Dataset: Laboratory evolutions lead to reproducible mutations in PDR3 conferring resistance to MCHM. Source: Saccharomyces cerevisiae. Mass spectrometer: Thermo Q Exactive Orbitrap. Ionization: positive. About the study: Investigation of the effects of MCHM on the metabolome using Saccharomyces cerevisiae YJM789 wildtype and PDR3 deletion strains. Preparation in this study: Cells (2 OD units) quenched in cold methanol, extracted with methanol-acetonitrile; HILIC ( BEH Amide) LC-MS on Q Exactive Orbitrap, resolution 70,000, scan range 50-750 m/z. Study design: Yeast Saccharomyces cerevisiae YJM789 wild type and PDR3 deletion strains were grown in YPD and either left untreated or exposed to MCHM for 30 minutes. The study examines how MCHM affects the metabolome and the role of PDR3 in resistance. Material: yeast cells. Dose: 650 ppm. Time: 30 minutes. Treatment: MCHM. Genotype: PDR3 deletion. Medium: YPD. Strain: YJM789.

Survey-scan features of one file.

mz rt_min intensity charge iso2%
56.966 3.26 4.3e5 - -
191.089 3.26 3.9e5 - -
376.532 3.26 3.7e5 - -
82.519 3.26 3.7e5 - -
70.511 3.26 3.7e5 - -
125.535 3.26 3.6e5 - -
414.551 3.26 3.5e5 3 -
125.046 3.26 3.4e5 - -
234.970 3.26 3.4e5 - -
116.002 3.26 3.3e5 - -
176.516 3.26 3.2e5 - -
109.042 3.26 3.2e5 - -
167.506 3.26 3.1e5 - -
126.542 3.26 2.8e5 - -
170.575 3.26 2.7e5 - -
181.040 3.26 2.6e5 - -
165.008 3.26 2.5e5 - -
79.516 3.26 2.3e5 - -
159.024 3.26 2.2e5 - -
162.547 3.26 2.2e5 - -
109.532 3.26 2.2e5 - -
148.019 3.26 2.0e5 - -
100.531 3.26 2.0e5 - -
176.084 3.26 1.9e5 - -
105.493 3.26 1.8e5 - -
244.171 3.26 1.7e5 - -
255.944 3.27 2.2e6 - -
185.024 3.27 2.1e6 - -
91.028 3.27 1.7e6 - -
120.542 3.27 1.2e6 - -
260.002 3.27 1.2e6 - -
145.515 3.27 1.1e6 - -
146.500 3.27 1.1e6 - -
143.061 3.27 8.9e5 - -
192.999 3.27 8.1e5 - -
106.029 3.27 8.0e5 - -
157.029 3.27 6.9e5 - -
336.155 3.27 6.7e5 3 -
178.997 3.27 5.9e5 - -
109.035 3.27 4.5e5 - -
260.011 3.27 4.4e5 - -
100.033 3.27 4.1e5 - -
181.491 3.27 4.0e5 - -
118.047 3.27 3.9e5 - -
166.028 3.27 3.9e5 - -
120.045 3.27 3.6e5 - -
129.979 3.27 3.2e5 - -
260.675 3.27 3.1e5 - -
177.958 3.27 3.0e5 - -
184.003 3.27 3.0e5 - -
106.992 3.27 2.9e5 - -
214.918 3.27 2.5e5 - -
231.971 3.27 2.5e5 - -
212.033 3.27 2.5e5 - -
231.992 3.27 2.4e5 - -
61.510 3.27 2.3e5 - -
154.013 3.27 2.2e5 - -
115.035 3.27 2.1e5 - -
80.989 3.27 2.1e5 - -
189.980 3.27 2.0e5 - -
355.501 3.27 1.9e5 - -
266.938 3.27 1.6e5 - -
109.996 3.27 1.6e5 - -
218.985 3.29 2.4e6 - -
436.715 3.29 1.1e6 2 -
218.975 3.29 9.3e5 - -
151.023 3.29 8.5e5 - -
304.128 3.29 7.6e5 3 -
190.505 3.29 7.2e5 - -
79.019 3.29 6.7e5 - -
104.533 3.29 6.2e5 - -
288.920 3.29 5.9e5 - -
82.020 3.29 5.6e5 - -
103.533 3.29 5.2e5 - -
201.645 3.29 3.7e5 - -
177.091 3.29 3.7e5 - -
248.995 3.29 3.2e5 - -
576.301 3.29 3.0e5 - -
132.066 3.29 2.4e5 - -
123.548 3.29 2.3e5 - -
256.645 3.29 2.3e5 - -
102.042 3.29 2.2e5 - -
301.951 3.29 2.2e5 - -
101.985 3.29 2.0e5 - -
140.015 3.29 1.9e5 - -
112.536 3.29 1.8e5 - -
130.509 3.30 1.7e6 - -
134.045 3.30 1.0e6 - -
191.023 3.30 5.8e5 - -
122.543 3.30 5.8e5 - -
205.435 3.30 5.5e5 - -
297.476 3.30 4.6e5 - -
479.580 3.30 4.0e5 3 -
122.544 3.30 3.6e5 - -
495.912 3.30 3.2e5 3 -
151.039 3.30 3.2e5 - -
185.104 3.30 3.2e5 - -
131.553 3.30 1.9e5 - -
179.003 3.30 1.7e5 - -
131.011 3.30 1.5e5 - -
